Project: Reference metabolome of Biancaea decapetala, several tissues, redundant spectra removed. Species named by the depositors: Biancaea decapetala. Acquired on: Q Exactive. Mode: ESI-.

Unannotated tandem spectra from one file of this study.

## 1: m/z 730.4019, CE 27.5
Peak m/z & relative abundance \\
61.988 & 1000 \\

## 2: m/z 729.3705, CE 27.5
Peak m/z & relative abundance \\
459.224 & 206 \\
309.207 & 119 \\
291.194 & 36 \\
253.093 & 164 \\
235.083 & 44 \\
227.129 & 156 \\
224.137 & 83 \\
223.134 & 1000 \\
210.122 & 55 \\
209.118 & 798 \\
205.123 & 88 \\
201.113 & 259 \\
197.118 & 45 \\
195.139 & 94 \\
116.929 & 41 \\
101.025 & 48 \\
89.024 & 36 \\
59.014 & 56 \\

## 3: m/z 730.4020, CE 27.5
Peak m/z & relative abundance \\
61.988 & 1000 \\

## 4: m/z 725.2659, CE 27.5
Peak m/z & relative abundance \\
387.165 & 98 \\
338.096 & 43 \\
337.093 & 417 \\
191.056 & 135 \\
174.049 & 38 \\
173.045 & 1000 \\
163.113 & 21 \\
163.040 & 136 \\
155.035 & 38 \\
137.024 & 30 \\
119.050 & 155 \\
111.045 & 39 \\
93.035 & 198 \\
71.014 & 33 \\
67.019 & 33 \\
59.014 & 39 \\

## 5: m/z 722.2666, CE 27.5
Peak m/z & relative abundance \\
660.274 & 90 \\
659.271 & 395 \\
165.019 & 44 \\
138.032 & 30 \\
137.024 & 38 \\
125.025 & 42 \\
61.988 & 1000 \\

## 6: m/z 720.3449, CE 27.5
Peak m/z & relative abundance \\
61.988 & 1000 \\

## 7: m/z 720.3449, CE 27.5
Peak m/z & relative abundance \\
274.174 & 56 \\
273.171 & 92 \\
210.122 & 60 \\
209.118 & 130 \\
61.988 & 1000 \\

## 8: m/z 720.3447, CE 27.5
Peak m/z & relative abundance \\
61.988 & 1000 \\

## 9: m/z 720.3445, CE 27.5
Peak m/z & relative abundance \\
61.988 & 1000 \\

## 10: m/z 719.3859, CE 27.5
Peak m/z & relative abundance \\
274.174 & 66 \\
273.171 & 806 \\
253.093 & 119 \\
235.082 & 30 \\
227.129 & 110 \\
210.122 & 66 \\
209.118 & 1000 \\
191.108 & 29 \\
171.103 & 21 \\
165.128 & 25 \\
163.113 & 39 \\
125.097 & 25 \\
101.025 & 26 \\
83.050 & 39 \\
83.014 & 22 \\
71.014 & 28 \\
61.988 & 217 \\
59.014 & 30 \\

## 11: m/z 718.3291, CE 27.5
Peak m/z & relative abundance \\
273.171 & 42 \\
209.118 & 56 \\
61.988 & 1000 \\

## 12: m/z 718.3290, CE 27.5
Peak m/z & relative abundance \\
61.988 & 1000 \\

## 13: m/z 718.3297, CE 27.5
Peak m/z & relative abundance \\
61.988 & 1000 \\

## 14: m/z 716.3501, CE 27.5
Peak m/z & relative abundance \\
61.988 & 1000 \\

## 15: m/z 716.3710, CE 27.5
Peak m/z & relative abundance \\
61.988 & 1000 \\

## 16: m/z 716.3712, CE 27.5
Peak m/z & relative abundance \\
61.988 & 1000 \\

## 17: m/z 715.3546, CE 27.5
Peak m/z & relative abundance \\
445.208 & 27 \\
253.092 & 41 \\
227.129 & 67 \\
210.122 & 70 \\
209.118 & 1000 \\

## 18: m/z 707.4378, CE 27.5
Peak m/z & relative abundance \\
447.223 & 50 \\
279.232 & 20 \\
278.221 & 70 \\
277.217 & 724 \\
253.093 & 74 \\
235.082 & 34 \\
212.137 & 62 \\
211.134 & 1000 \\
183.139 & 60 \\
101.024 & 23 \\
89.025 & 21 \\
78.959 & 24 \\
71.014 & 29 \\
61.988 & 20 \\
59.014 & 37 \\

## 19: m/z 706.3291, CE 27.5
Peak m/z & relative abundance \\
674.347 & 67 \\
210.122 & 20 \\
209.118 & 43 \\
183.139 & 43 \\
61.988 & 1000 \\

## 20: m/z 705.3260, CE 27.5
Peak m/z & relative abundance \\
705.321 & 516 \\
669.346 & 36 \\
651.337 & 62 \\
445.205 & 62 \\
253.095 & 72 \\
227.129 & 161 \\
225.006 & 52 \\
223.134 & 325 \\
211.134 & 72 \\
210.121 & 40 \\
209.118 & 617 \\
197.119 & 29 \\
94.981 & 42 \\
80.965 & 164 \\
79.957 & 27 \\
78.959 & 27 \\
71.014 & 77 \\
61.988 & 1000 \\

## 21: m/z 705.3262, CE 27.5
Peak m/z & relative abundance \\
705.320 & 175 \\
651.338 & 24 \\
459.224 & 58 \\
253.091 & 21 \\
227.130 & 51 \\
223.134 & 188 \\
211.134 & 64 \\
209.118 & 184 \\
207.102 & 34 \\
80.965 & 43 \\
71.014 & 69 \\
61.988 & 1000 \\

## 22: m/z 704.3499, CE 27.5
Peak m/z & relative abundance \\
61.988 & 1000 \\

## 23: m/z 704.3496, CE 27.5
Peak m/z & relative abundance \\
61.988 & 1000 \\

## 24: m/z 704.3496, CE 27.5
Peak m/z & relative abundance \\
61.988 & 1000 \\

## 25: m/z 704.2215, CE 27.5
Peak m/z & relative abundance \\
704.231 & 26 \\
61.988 & 1000 \\

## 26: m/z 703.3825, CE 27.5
Peak m/z & relative abundance \\
289.683 & 218 \\
277.216 & 439 \\
255.232 & 324 \\
255.075 & 213 \\
152.995 & 256 \\
126.050 & 217 \\
78.959 & 378 \\
61.988 & 1000 \\

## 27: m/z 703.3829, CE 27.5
Peak m/z & relative abundance \\
605.249 & 130 \\
550.108 & 116 \\
451.807 & 117 \\
283.961 & 114 \\
277.219 & 122 \\
209.119 & 109 \\
171.103 & 202 \\
105.106 & 127 \\
78.959 & 109 \\
74.994 & 94 \\
61.988 & 1000 \\

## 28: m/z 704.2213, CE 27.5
Peak m/z & relative abundance \\
61.988 & 1000 \\

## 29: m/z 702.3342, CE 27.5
Peak m/z & relative abundance \\
209.118 & 22 \\
61.988 & 1000 \\

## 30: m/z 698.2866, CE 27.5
Peak m/z & relative abundance \\
61.988 & 1000 \\
